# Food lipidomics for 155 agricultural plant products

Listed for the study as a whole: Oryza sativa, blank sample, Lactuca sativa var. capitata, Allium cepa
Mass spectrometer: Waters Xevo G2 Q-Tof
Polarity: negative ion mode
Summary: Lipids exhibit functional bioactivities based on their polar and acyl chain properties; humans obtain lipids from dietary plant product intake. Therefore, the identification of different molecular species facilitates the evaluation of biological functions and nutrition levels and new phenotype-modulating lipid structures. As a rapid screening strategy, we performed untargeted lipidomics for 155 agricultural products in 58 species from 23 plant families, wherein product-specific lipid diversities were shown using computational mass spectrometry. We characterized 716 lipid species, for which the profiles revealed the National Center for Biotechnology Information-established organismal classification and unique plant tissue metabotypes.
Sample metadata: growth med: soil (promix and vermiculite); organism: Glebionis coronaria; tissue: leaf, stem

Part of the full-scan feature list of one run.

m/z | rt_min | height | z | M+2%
139.008 | 7.99 | 2.5e2 | - | -
734.477 | 7.99 | 1.7e2 | - | -
1446.943 | 7.99 | 1.4e2 | - | -
691.422 | 7.99 | 2.2e2 | - | -
938.525 | 8.00 | 2.7e2 | - | -
699.505 | 8.00 | 2.3e2 | - | -
629.586 | 8.00 | 5.4e2 | - | -
938.544 | 8.00 | 1.7e2 | - | -
694.457 | 8.01 | 3.7e2 | - | -
757.458 | 8.01 | 3.0e2 | - | -
320.713 | 8.01 | 2.4e2 | - | -
106.040 | 8.02 | 3.1e2 | - | -
125.036 | 8.02 | 2.0e2 | - | -
148.052 | 8.03 | 2.1e2 | - | -
127.052 | 8.03 | 1.6e2 | - | -
134.036 | 8.03 | 1.5e2 | - | -
1448.959 | 8.03 | 1.4e2 | - | -
734.465 | 8.03 | 1.8e2 | - | -
826.564 | 8.03 | 1.5e2 | - | -
142.882 | 8.04 | 2.7e2 | - | -
153.070 | 8.04 | 2.5e2 | - | -
697.482 | 8.04 | 5.4e2 | - | -
833.526 | 8.05 | 1.9e2 | - | -
123.060 | 8.05 | 2.4e2 | - | -
134.038 | 8.05 | 2.3e2 | - | -
870.608 | 8.06 | 1.5e2 | - | -
124.052 | 8.06 | 1.4e2 | - | -
100.933 | 8.06 | 5.2e2 | - | -
158.977 | 8.06 | 4.3e2 | - | -
669.443 | 8.06 | 3.4e2 | - | -
148.055 | 8.07 | 1.9e2 | - | -
112.996 | 8.07 | 1.7e2 | - | -
187.941 | 8.07 | 3.0e2 | - | -
100.938 | 8.07 | 3.0e2 | - | -
696.462 | 8.08 | 4.2e2 | - | -
195.808 | 8.08 | 4.0e2 | - | -
748.614 | 8.08 | 3.1e2 | - | -
101.935 | 8.08 | 1.4e2 | - | -
672.465 | 8.09 | 6.0e2 | - | -
197.810 | 8.09 | 3.5e2 | - | -
793.446 | 8.09 | 1.5e2 | - | -
1445.942 | 8.09 | 1.8e2 | - | -
939.542 | 8.10 | 2.2e2 | - | -
697.485 | 8.11 | 3.8e2 | - | -
124.051 | 8.11 | 1.5e2 | - | -
322.720 | 8.11 | 3.3e2 | - | -
870.626 | 8.11 | 1.5e2 | - | -
221.845 | 8.11 | 1.9e2 | - | -
694.443 | 8.12 | 3.5e2 | - | -
127.052 | 8.12 | 2.5e2 | - | -
106.044 | 8.12 | 1.4e2 | - | -
758.480 | 8.12 | 2.9e2 | - | -
195.814 | 8.12 | 2.1e2 | - | -
696.470 | 8.13 | 6.1e2 | - | -
669.441 | 8.13 | 4.3e2 | - | -
142.884 | 8.13 | 2.4e2 | - | -
123.059 | 8.13 | 1.8e2 | - | -
158.975 | 8.14 | 6.0e2 | - | -
137.012 | 8.14 | 1.7e2 | - | -
144.883 | 8.14 | 4.2e2 | - | -
938.528 | 8.14 | 2.6e2 | - | -
697.476 | 8.14 | 4.9e2 | - | -
672.475 | 8.14 | 3.5e2 | - | -
136.050 | 8.16 | 2.3e2 | - | -
870.617 | 8.16 | 1.7e2 | - | -
1049.853 | 8.17 | 3.2e2 | 1 | -
142.885 | 8.17 | 3.1e2 | - | -
670.454 | 8.17 | 2.8e2 | - | -
1004.860 | 8.17 | 1.8e2 | - | -
937.539 | 8.17 | 3.2e2 | - | -
793.435 | 8.17 | 1.9e2 | - | -
158.978 | 8.17 | 6.2e2 | - | -
134.040 | 8.18 | 1.8e2 | - | -
197.807 | 8.18 | 2.7e2 | - | -
693.451 | 8.19 | 6.7e2 | - | -
123.054 | 8.19 | 2.3e2 | - | -
673.481 | 8.19 | 2.1e2 | - | -
997.794 | 8.19 | 1.4e2 | - | -
322.715 | 8.20 | 2.8e2 | - | -
985.814 | 8.20 | 1.7e2 | - | -
182.837 | 8.20 | 1.9e2 | - | -
100.934 | 8.21 | 5.1e2 | - | -
589.597 | 8.21 | 2.9e2 | - | -
195.810 | 8.21 | 2.7e2 | - | -
697.490 | 8.21 | 5.3e2 | - | -
669.445 | 8.21 | 4.8e2 | - | -
187.944 | 8.21 | 1.7e2 | - | -
673.465 | 8.22 | 1.4e2 | - | -
938.526 | 8.23 | 1.6e2 | - | -
698.485 | 8.23 | 1.9e2 | - | -
485.282 | 8.23 | 1.5e2 | - | -
137.008 | 8.24 | 4.3e2 | - | -
159.976 | 8.24 | 2.0e2 | - | -
181.937 | 8.24 | 1.5e2 | - | -
937.532 | 8.24 | 3.8e2 | - | -
113.002 | 8.24 | 2.0e2 | - | -
124.054 | 8.24 | 1.9e2 | - | -
144.881 | 8.25 | 4.6e2 | - | -
158.977 | 8.25 | 3.3e2 | - | -
195.812 | 8.25 | 1.9e2 | - | -
589.590 | 8.25 | 2.2e2 | - | -
802.540 | 8.25 | 1.6e2 | - | -
951.508 | 8.26 | 2.4e2 | - | -
124.049 | 8.26 | 2.1e2 | - | -
769.433 | 8.26 | 3.1e2 | - | -
102.934 | 8.27 | 1.5e2 | - | -
148.052 | 8.27 | 1.7e2 | - | -
672.475 | 8.28 | 5.3e2 | - | -
937.534 | 8.28 | 4.0e2 | 1 | -
146.966 | 8.28 | 2.6e2 | - | -
158.975 | 8.28 | 5.0e2 | - | -
694.460 | 8.28 | 4.0e2 | - | -
123.058 | 8.29 | 3.5e2 | - | -
142.885 | 8.30 | 3.3e2 | - | -
139.013 | 8.30 | 2.3e2 | - | -
697.477 | 8.30 | 3.9e2 | - | -
694.449 | 8.30 | 3.4e2 | - | -
793.424 | 8.30 | 2.0e2 | - | -
318.966 | 8.30 | 1.5e2 | - | -
791.416 | 8.31 | 2.6e2 | - | -
239.064 | 8.31 | 1.5e2 | - | -
106.040 | 8.32 | 2.2e2 | - | -
320.716 | 8.32 | 3.3e2 | - | -
997.794 | 8.32 | 1.4e2 | - | -
122.037 | 8.33 | 2.6e2 | - | -
152.048 | 8.33 | 1.8e2 | - | -
937.512 | 8.34 | 2.2e2 | - | -
197.811 | 8.34 | 4.0e2 | - | -
121.041 | 8.34 | 2.6e2 | - | -
699.486 | 8.34 | 2.0e2 | - | -
1447.979 | 8.34 | 1.9e2 | - | -
669.460 | 8.35 | 2.9e2 | - | -
696.478 | 8.35 | 4.2e2 | - | -
824.552 | 8.35 | 2.3e2 | - | -
134.035 | 8.36 | 2.5e2 | - | -
673.473 | 8.36 | 2.2e2 | - | -
951.515 | 8.36 | 2.4e2 | - | -
142.883 | 8.37 | 2.4e2 | - | -
109.040 | 8.37 | 6.2e2 | - | -
672.479 | 8.37 | 4.3e2 | - | -
195.813 | 8.37 | 3.0e2 | - | -
938.535 | 8.37 | 1.5e2 | - | -
485.288 | 8.38 | 3.3e2 | - | -
691.433 | 8.38 | 2.1e2 | - | -
142.878 | 8.38 | 1.9e2 | - | -
157.934 | 8.39 | 1.6e2 | - | -
937.530 | 8.39 | 3.5e2 | - | -
124.050 | 8.40 | 2.3e2 | - | -
692.440 | 8.40 | 1.5e2 | - | -
144.878 | 8.40 | 1.5e2 | - | -
697.469 | 8.40 | 5.7e2 | - | -
158.976 | 8.40 | 3.8e2 | - | -
769.427 | 8.40 | 3.7e2 | - | -
195.810 | 8.40 | 2.8e2 | - | -
146.964 | 8.40 | 1.4e2 | - | -
729.440 | 8.41 | 1.4e2 | - | -
1022.820 | 8.42 | 3.2e2 | - | -
320.714 | 8.42 | 2.5e2 | - | -
1021.827 | 8.42 | 6.0e2 | 1 | -
999.812 | 8.42 | 4.2e2 | - | -
123.056 | 8.42 | 2.0e2 | - | -
106.038 | 8.43 | 4.4e2 | - | -
195.812 | 8.43 | 2.2e2 | - | -
318.723 | 8.43 | 1.8e2 | - | -
670.458 | 8.43 | 1.7e2 | - | -
150.066 | 8.43 | 1.5e2 | - | -
756.442 | 8.43 | 1.4e2 | - | -
144.887 | 8.44 | 1.7e2 | - | -
769.411 | 8.44 | 1.5e2 | - | -
216.908 | 8.44 | 1.4e2 | - | -
937.545 | 8.45 | 2.0e2 | - | -
138.030 | 8.45 | 1.5e2 | - | -
1000.813 | 8.45 | 3.2e2 | - | -
938.530 | 8.45 | 2.9e2 | - | -
144.878 | 8.45 | 1.9e2 | - | -
106.042 | 8.46 | 2.7e2 | - | -
199.802 | 8.46 | 1.8e2 | - | -
1447.958 | 8.46 | 1.6e2 | - | -
673.481 | 8.46 | 3.2e2 | - | -
322.714 | 8.47 | 3.0e2 | - | -
791.423 | 8.47 | 3.0e2 | - | -
120.059 | 8.47 | 1.6e2 | - | -
195.815 | 8.48 | 2.7e2 | - | -
182.837 | 8.48 | 2.5e2 | - | -
938.554 | 8.48 | 1.4e2 | - | -
842.593 | 8.48 | 1.4e2 | - | -
144.879 | 8.49 | 3.8e2 | - | -
100.930 | 8.50 | 4.3e2 | - | -
113.001 | 8.50 | 2.1e2 | - | -
322.715 | 8.51 | 3.2e2 | - | -
144.882 | 8.51 | 2.7e2 | - | -
698.488 | 8.51 | 1.7e2 | - | -
696.472 | 8.51 | 5.6e2 | - | -
694.450 | 8.51 | 3.2e2 | - | -
756.455 | 8.51 | 2.7e2 | - | -
124.051 | 8.51 | 1.6e2 | - | -
158.977 | 8.52 | 4.1e2 | - | -
120.056 | 8.52 | 1.5e2 | - | -
159.976 | 8.52 | 1.4e2 | - | -
197.808 | 8.53 | 3.9e2 | - | -
